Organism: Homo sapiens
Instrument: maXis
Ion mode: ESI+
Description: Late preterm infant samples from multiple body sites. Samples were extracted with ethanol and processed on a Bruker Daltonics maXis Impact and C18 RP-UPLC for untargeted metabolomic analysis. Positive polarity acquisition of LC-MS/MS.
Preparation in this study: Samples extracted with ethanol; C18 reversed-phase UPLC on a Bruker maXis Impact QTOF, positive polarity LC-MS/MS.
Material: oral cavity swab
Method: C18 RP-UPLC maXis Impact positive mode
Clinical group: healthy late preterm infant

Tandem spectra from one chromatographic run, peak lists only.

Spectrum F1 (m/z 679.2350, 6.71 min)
tall [over 25%]: [365.1273; 337.0968; 337.1969]
medium [5 to 25%]: [366.1309; 355.2070; 338.1005; 335.2112; 338.1987]
short [up to 5%]: [319.1871; 369.1842; 676.3890; 367.1376; 661.3246]

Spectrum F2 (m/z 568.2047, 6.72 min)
tall [over 25%]: [149.0555; 227.1710; 340.2522; 199.1758; 163.0718; 86.0955]
medium [5 to 25%]: [105.0318; 150.0585; 453.3341; 228.1735; 295.2318; 267.2360; 125.0938; 362.1235]

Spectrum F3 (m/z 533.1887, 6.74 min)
tall [over 25%]: [163.0715; 105.0313; 362.1190; 503.1260; 399.1021; 521.1355; 301.1021]
medium [5 to 25%]: [504.1288; 215.0173; 381.0925; 164.0749; 400.1053; 522.1391; 363.1221]

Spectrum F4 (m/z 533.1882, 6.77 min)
tall [over 25%]: [163.0712; 105.0312; 503.1250; 362.1185; 399.1012; 521.1354; 301.1017]
medium [5 to 25%]: [504.1282; 381.0917; 215.0172; 400.1047; 164.0747; 522.1386; 363.1208]

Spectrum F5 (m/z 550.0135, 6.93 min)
tall [over 25%]: [133.0867; 89.0607; 121.0656; 247.2072; 177.1138; 451.2332; 144.0780; 407.2063; 495.2599; 291.2341]
medium [5 to 25%]: [147.0808; 165.0907; 87.0464; 166.0915]

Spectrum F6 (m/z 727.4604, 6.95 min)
tall [over 25%]: [727.4512]
medium [5 to 25%]: [133.0885; 247.2106; 724.4424; 89.0622; 177.1155; 724.9470; 291.2374]
short [up to 5%]: [144.0800; 121.0673; 725.4498; 451.2382; 166.0941; 407.2116]

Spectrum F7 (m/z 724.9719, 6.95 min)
tall [over 25%]: [133.0886; 247.2101; 89.0621; 291.2368; 177.1154; 166.0935]
medium [5 to 25%]: [121.0675; 144.0797; 451.2393; 165.0947; 407.2112; 221.1421; 495.2655; 188.1072]

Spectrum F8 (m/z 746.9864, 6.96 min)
tall [over 25%]: [133.0886; 247.2105; 89.0620; 291.2366; 177.1153; 144.0799]
medium [5 to 25%]: [166.0936; 121.0670; 407.2121; 451.2387; 165.0944; 221.1420; 188.1075; 147.0829]

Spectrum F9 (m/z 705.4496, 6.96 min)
tall [over 25%]: [133.0887; 702.4293; 247.2101; 702.9315; 89.0619; 177.1155; 291.2370; 144.0800; 451.2385; 703.4351; 166.0939; 121.0672; 365.1432; 407.2124]

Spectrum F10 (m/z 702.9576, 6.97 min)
tall [over 25%]: [133.0887; 247.2100; 291.2372; 89.0621; 177.1157; 166.0937; 144.0798; 121.0671]
medium [5 to 25%]: [451.2392; 407.2121; 495.2662; 165.0941; 188.1065; 147.0833]

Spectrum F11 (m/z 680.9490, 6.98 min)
tall [over 25%]: [133.0894; 247.2120; 89.0627; 177.1166; 291.2397; 121.0680; 144.0807; 451.2422; 365.1441; 166.0947]
medium [5 to 25%]: [407.2136; 165.0951; 147.0840; 495.2682]

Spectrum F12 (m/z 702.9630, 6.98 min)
tall [over 25%]: [133.0895; 247.2113; 89.0627; 291.2395; 177.1164; 144.0809; 166.0954; 121.0679; 407.2133; 451.2422]
medium [5 to 25%]: [165.0953; 188.1079; 147.0843; 495.2689]

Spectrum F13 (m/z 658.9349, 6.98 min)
tall [over 25%]: [133.0895; 247.2115; 89.0626; 177.1170; 291.2393; 121.0680; 144.0810; 407.2146; 166.0949; 451.2414]
medium [5 to 25%]: [165.0954; 495.2683; 188.1084; 221.1442]

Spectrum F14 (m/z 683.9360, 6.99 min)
tall [over 25%]: [683.9301]
medium [5 to 25%]: [133.0893; 247.2124; 680.9215; 680.4211; 89.0627; 291.2390; 177.1170; 144.0809; 681.4232; 121.0681]
short [up to 5%]: [451.2423; 166.0951; 407.2159]

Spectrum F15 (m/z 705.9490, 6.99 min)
tall [over 25%]: [705.9448]
medium [5 to 25%]: [133.0895; 247.2124; 365.1444; 702.9368; 177.1171; 291.2388; 89.0619; 702.4330; 144.0812; 451.2409]
short [up to 5%]: [121.0679; 166.0947; 407.2149]

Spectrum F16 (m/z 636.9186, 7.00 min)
tall [over 25%]: [133.0889; 247.2107; 89.0622; 177.1160; 291.2386; 144.0805; 121.0674; 451.2408; 407.2113]
medium [5 to 25%]: [166.0944; 165.0955; 147.0841; 495.2680; 248.2145]

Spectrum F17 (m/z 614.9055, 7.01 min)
tall [over 25%]: [133.0889; 247.2106; 89.0621; 177.1161; 291.2377; 121.0675; 451.2405; 144.0799; 407.2111; 166.0941]
medium [5 to 25%]: [165.0949; 147.0843; 495.2679; 221.1444]

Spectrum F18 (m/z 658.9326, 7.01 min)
tall [over 25%]: [133.0890; 247.2108; 89.0621; 177.1161; 291.2376; 121.0671; 451.2395; 144.0798]
medium [5 to 25%]: [166.0949; 407.2133; 365.1429; 147.0836; 165.0946; 188.1061]

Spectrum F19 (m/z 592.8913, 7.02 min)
tall [over 25%]: [133.0887; 247.2116; 89.0624; 177.1160; 121.0680; 291.2375; 451.2403; 144.0809; 165.0946; 407.2121; 147.0834]
medium [5 to 25%]: [166.0943; 495.2676; 221.1435]

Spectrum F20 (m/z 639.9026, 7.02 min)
tall [over 25%]: [639.9003]
medium [5 to 25%]: [133.0892; 636.8916; 636.3884; 89.0624; 247.2115; 177.1160; 121.0681; 144.0800; 166.0941; 637.3932]
short [up to 5%]: [291.2389; 451.2383; 407.2135]

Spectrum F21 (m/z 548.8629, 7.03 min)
tall [over 25%]: [133.0886; 247.2100; 89.0620; 121.0673; 177.1159; 291.2369; 451.2380; 144.0797; 407.2131; 165.0945; 147.0833; 495.2678; 149.0626]
medium [5 to 25%]: [163.0783]

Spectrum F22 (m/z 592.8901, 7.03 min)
tall [over 25%]: [133.0884; 89.0622; 247.2098; 121.0671; 177.1151; 291.2361; 451.2405; 407.2134; 147.0837; 144.0799]
medium [5 to 25%]: [495.2632; 166.0944; 149.0987; 221.1432]

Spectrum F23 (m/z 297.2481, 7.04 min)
tall [over 25%]: [169.1256; 95.0882; 81.0723]
medium [5 to 25%]: [155.1463; 109.1034; 127.1141; 135.1185; 93.0718; 107.0881; 170.1282; 153.1313; 67.0570; 279.2387; 79.0576]

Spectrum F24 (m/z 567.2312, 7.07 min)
tall [over 25%]: [567.2314]
medium [5 to 25%]: [347.1165; 445.1915; 133.0884]
short [up to 5%]: [177.1147; 348.1194; 89.0619; 446.1951; 121.0671; 233.0829; 247.2106; 144.0792; 147.0827; 451.2388]

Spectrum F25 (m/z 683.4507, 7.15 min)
tall [over 25%]: [683.4487]
medium [5 to 25%]: [366.1461; 365.1446; 133.0892; 89.0632; 177.1172]
short [up to 5%]: [338.1172; 337.1104; 261.2297; 367.1503; 681.4501; 385.1823; 680.4182; 680.4819]

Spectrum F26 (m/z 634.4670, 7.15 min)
tall [over 25%]: [133.0886; 291.2394; 337.1126; 247.2111; 89.0619; 177.1144; 165.0945; 121.0675]
medium [5 to 25%]: [617.4425; 292.2398; 147.0842; 209.1207; 631.4076; 248.2140]

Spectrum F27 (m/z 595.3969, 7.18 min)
tall [over 25%]: [595.3967; 163.0798; 149.0636]
medium [5 to 25%]: [105.0364; 133.0898; 193.0908; 150.0671]
short [up to 5%]: [177.1167; 89.0630; 164.0827; 399.1564; 593.3912; 261.2235]

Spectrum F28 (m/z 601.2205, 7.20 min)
tall [over 25%]: [601.2200; 381.1041]
medium [5 to 25%]: [233.0840; 479.1785; 382.1063]
short [up to 5%]: [234.0892; 480.1833; 133.0896; 163.0805; 365.1469; 261.1150; 105.0353; 149.0630]

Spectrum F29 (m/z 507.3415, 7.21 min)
tall [over 25%]: [507.3413]
medium [5 to 25%]: [133.0892; 89.0611; 433.2076]
short [up to 5%]: [177.1163; 415.1938; 451.2156; 85.1045; 505.3230; 435.2069; 453.2154; 381.2052; 437.2006; 436.2090]

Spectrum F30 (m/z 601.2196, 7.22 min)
tall [over 25%]: [601.2191]
medium [5 to 25%]: [479.1794; 381.1033; 233.0838]
short [up to 5%]: [480.1833; 382.1062; 133.0893; 234.0868; 89.0626; 365.1466; 261.1157; 177.1157; 149.0638; 421.1321]

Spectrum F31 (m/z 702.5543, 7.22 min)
tall [over 25%]: [133.0892; 177.1161; 89.0626; 702.5562; 685.5269]
medium [5 to 25%]: [221.1440; 365.1483; 686.5289; 184.0775; 85.1038; 117.0944; 113.1358; 111.1203; 503.3159]

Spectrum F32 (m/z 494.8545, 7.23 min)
tall [over 25%]: [133.0895; 89.0633; 177.1157; 333.1941]
medium [5 to 25%]: [221.1427; 289.1661; 251.0844; 331.1834; 493.2552; 375.2065; 73.0313; 109.1057; 134.0923; 493.3237]

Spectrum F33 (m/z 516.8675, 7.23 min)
tall [over 25%]: [449.1781; 133.0890; 89.0624; 177.1169; 514.3259; 431.1659]
medium [5 to 25%]: [514.8250; 450.1832; 411.1464; 144.0804; 472.1911; 333.1936; 85.1049; 454.1838]

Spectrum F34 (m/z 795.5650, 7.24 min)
tall [over 25%]: [795.5646]
short [up to 5%]: [133.0885; 793.5468; 792.6198]

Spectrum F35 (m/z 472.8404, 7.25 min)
tall [over 25%]: [133.0890; 89.0628; 177.1157; 251.0859; 449.1757; 221.0495; 239.0647]
medium [5 to 25%]: [221.1413; 333.2012; 431.1640; 144.0802; 154.0916; 85.1044; 419.2369]

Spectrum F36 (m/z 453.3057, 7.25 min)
tall [over 25%]: [453.3044; 450.2966; 450.7979]
medium [5 to 25%]: [133.0881; 89.0617; 451.2981; 277.1028; 177.1165; 251.0840]
short [up to 5%]: [428.2844; 428.7806; 151.0801; 85.1031; 251.0613]

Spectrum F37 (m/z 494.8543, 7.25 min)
tall [over 25%]: [89.0627; 133.0890; 177.1166; 241.2238; 102.0716; 144.0801; 333.1925]
medium [5 to 25%]: [85.1034; 166.0924; 492.3136; 251.0821; 493.2589; 331.1794; 87.0483]

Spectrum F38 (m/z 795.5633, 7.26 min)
tall [over 25%]: [795.5643]
short [up to 5%]: [793.5466; 133.0902; 792.6124; 177.1148; 89.0621]

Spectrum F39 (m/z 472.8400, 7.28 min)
tall [over 25%]: [133.0902; 89.0627; 177.1146; 449.1742; 450.3010]
medium [5 to 25%]: [221.1414; 102.0715; 431.1631; 85.1063; 251.0839; 289.1692; 144.0812; 333.1945; 411.1391]

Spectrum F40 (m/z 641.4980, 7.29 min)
tall [over 25%]: [133.0891; 89.0632; 177.1161]
medium [5 to 25%]: [639.4188; 85.1035; 221.1442; 472.3041; 134.0927; 178.1216; 87.0474; 109.1056; 459.2927; 127.1517; 472.8166]

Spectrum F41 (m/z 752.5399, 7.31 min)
tall [over 25%]: [751.5373; 752.5403]

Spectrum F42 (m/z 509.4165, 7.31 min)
tall [over 25%]: [89.0627; 133.0892; 507.3409; 177.1152]
medium [5 to 25%]: [85.1037; 415.1917; 333.1929; 134.0917; 433.2036; 377.2246; 71.0874; 327.2076; 111.1200; 99.1203]

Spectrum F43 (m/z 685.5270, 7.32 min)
tall [over 25%]: [133.0888; 89.0626; 177.1161]
medium [5 to 25%]: [85.1035; 221.1431; 87.0460; 113.1349; 683.4555; 127.1510; 134.0923; 178.1190; 99.1191; 117.0926; 161.1200]

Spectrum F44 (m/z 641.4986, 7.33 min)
tall [over 25%]: [133.0894; 89.0628; 177.1160]
medium [5 to 25%]: [85.1035; 71.0884; 221.1430; 127.1510; 639.4299; 271.2703; 113.1364; 183.2138; 99.1208; 69.0736; 134.0928]

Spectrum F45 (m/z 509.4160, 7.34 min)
tall [over 25%]: [133.0889; 89.0626; 177.1165]
medium [5 to 25%]: [333.1959; 85.1031; 289.1700; 71.0900; 87.0475; 507.3448; 377.2251; 117.0934; 419.2370; 415.1898; 327.2077]

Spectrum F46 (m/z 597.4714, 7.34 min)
tall [over 25%]: [133.0891; 89.0627; 177.1166]
medium [5 to 25%]: [85.1042; 134.0924; 87.0467; 595.3974; 117.0943; 127.1495; 221.1450; 71.0877; 415.2620; 113.1349]
short [up to 5%]: [111.1209]

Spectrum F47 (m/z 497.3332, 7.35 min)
tall [over 25%]: [497.3319]
medium [5 to 25%]: [494.3240; 494.8255; 133.0887; 89.0622; 177.1167; 495.3261]
short [up to 5%]: [333.1937; 251.0894; 144.0815; 289.1684; 166.0945; 377.2315; 233.0739]

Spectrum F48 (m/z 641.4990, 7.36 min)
tall [over 25%]: [133.0892; 89.0626; 177.1168]
medium [5 to 25%]: [183.2146; 85.1032; 134.0927; 71.0884; 113.1360; 607.3649; 127.1521; 315.2968; 221.1426; 178.1221; 111.1196]

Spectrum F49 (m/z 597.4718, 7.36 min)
tall [over 25%]: [133.0893; 89.0622; 177.1160]
medium [5 to 25%]: [85.1041; 183.2145; 71.0885; 127.1505; 563.3392; 111.1193; 221.1442; 113.1358; 134.0926; 141.1681; 595.3846]

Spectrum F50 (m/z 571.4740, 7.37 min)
tall [over 25%]: [133.0894; 89.0626; 177.1164; 553.4440]
medium [5 to 25%]: [371.2360; 85.1040; 183.2154; 221.1429; 554.4476; 134.0932; 127.1516; 315.2967; 113.1353; 71.0889]

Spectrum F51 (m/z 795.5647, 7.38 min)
tall [over 25%]: [795.5643]
short [up to 5%]: [133.0891; 89.0623]

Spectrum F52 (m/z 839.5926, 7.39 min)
tall [over 25%]: [839.5921]
short [up to 5%]: [89.0629; 133.0895; 836.6424; 177.1153; 835.6371]

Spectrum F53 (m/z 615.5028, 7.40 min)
tall [over 25%]: [133.0892; 89.0625; 177.1164]
medium [5 to 25%]: [597.4711; 183.2148; 415.2641; 85.1042; 221.1436; 598.4740; 127.1515; 134.0928; 315.2966; 113.1355; 117.0943]

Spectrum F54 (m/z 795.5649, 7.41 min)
tall [over 25%]: [795.5651]
short [up to 5%]: [133.0898; 792.6103; 89.0626]

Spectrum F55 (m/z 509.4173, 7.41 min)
tall [over 25%]: [133.0891; 89.0627; 177.1169]
medium [5 to 25%]: [85.1044; 327.2068; 71.0886; 475.2810; 134.0934; 90.0650; 97.1038; 183.2150; 507.3376; 99.1195; 87.0479]

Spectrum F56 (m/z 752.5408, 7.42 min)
tall [over 25%]: [751.5377; 752.5413]

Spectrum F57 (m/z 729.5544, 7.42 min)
tall [over 25%]: [133.0891; 89.0624; 177.1161]
medium [5 to 25%]: [183.2149; 117.0937; 131.0725; 221.1441; 134.0923; 85.1032; 695.4195; 271.2708; 384.2546; 127.1510; 227.2431]

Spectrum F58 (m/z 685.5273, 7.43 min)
tall [over 25%]: [133.0892; 89.0626; 177.1161]
medium [5 to 25%]: [85.1039; 183.2148; 117.0933; 113.1351; 221.1428; 127.1520; 134.0930; 271.2711; 71.0895; 651.3925; 362.2408]

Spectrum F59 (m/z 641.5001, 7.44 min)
tall [over 25%]: [133.0892; 89.0625; 177.1165; 325.2066; 337.1132]
medium [5 to 25%]: [183.2144; 85.1046; 127.1509; 71.0881; 134.0934; 113.1355; 117.0939; 340.2277; 87.0469]

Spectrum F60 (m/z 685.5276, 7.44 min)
tall [over 25%]: [133.0891; 89.0624; 177.1165]
medium [5 to 25%]: [183.2152; 85.1040; 651.3935; 221.1428; 117.0938; 134.0913; 362.2408; 71.0883; 387.1789; 113.1357; 175.1021]
